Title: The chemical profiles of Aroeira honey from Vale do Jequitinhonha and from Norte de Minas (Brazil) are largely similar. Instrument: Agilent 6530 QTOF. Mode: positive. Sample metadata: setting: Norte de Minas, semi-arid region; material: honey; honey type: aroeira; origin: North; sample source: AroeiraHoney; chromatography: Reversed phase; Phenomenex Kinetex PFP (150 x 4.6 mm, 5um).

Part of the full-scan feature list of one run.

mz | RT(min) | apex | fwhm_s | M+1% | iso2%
277.136 | 11.79 | 1.3e3 | 3 | - | -
261.041 | 11.79 | 1.2e3 | 19 | - | -
621.197 | 11.79 | 1.2e3 | 3 | - | -
108.054 | 11.79 | 1.2e3 | 5 | - | -
312.116 | 11.79 | 1.1e3 | 4 | - | -
505.210 | 11.79 | 1.1e3 | 5 | - | -
123.043 | 11.79 | 1.1e3 | 15 | - | -
454.180 | 11.79 | 1.0e3 | 3 | - | -
379.106 | 11.80 | 3.9e3 | 4 | 31 | -
309.129 | 11.80 | 3.8e3 | 4 | - | -
329.171 | 11.80 | 3.6e3 | 21 | 34 | -
393.296 | 11.80 | 3.0e3 | 33 | - | -
209.047 | 11.80 | 2.4e3 | 5 | - | -
194.973 | 11.80 | 2.2e3 | 4 | - | -
235.061 | 11.80 | 2.0e3 | 3 | - | -
359.021 | 11.80 | 1.8e3 | 4 | - | -
194.991 | 11.80 | 1.6e3 | 4 | - | -
105.042 | 11.80 | 1.5e3 | 5 | - | -
123.114 | 11.80 | 1.5e3 | 8 | - | -
123.080 | 11.80 | 1.5e3 | 10 | - | -
281.173 | 11.80 | 1.3e3 | 19 | - | -
207.049 | 11.80 | 1.2e3 | 4 | - | -
425.211 | 11.80 | 1.1e3 | 10 | - | -
223.022 | 11.80 | 9.5e2 | 5 | - | -
285.131 | 11.80 | 9.5e2 | 12 | - | -
237.108 | 11.81 | 3.5e3 | 4 | - | -
262.236 | 11.81 | 3.5e3 | 4 | 25 | -
107.048 | 11.81 | 3.3e3 | 5 | - | -
402.085 | 11.81 | 2.3e3 | 3 | - | -
371.064 | 11.81 | 2.2e3 | 5 | - | -
365.027 | 11.81 | 2.1e3 | 3 | - | -
221.028 | 11.81 | 2.0e3 | 5 | - | -
427.099 | 11.81 | 1.6e3 | 19 | - | -
325.120 | 11.81 | 1.6e3 | 3 | - | -
251.025 | 11.81 | 1.3e3 | 7 | - | -
213.042 | 11.81 | 1.2e3 | 5 | - | -
239.090 | 11.81 | 1.2e3 | 5 | - | -
197.114 | 11.81 | 9.7e2 | 5 | - | -
289.098 | 11.82 | 3.0e3 | 6 | - | -
121.098 | 11.82 | 2.0e3 | 6 | - | -
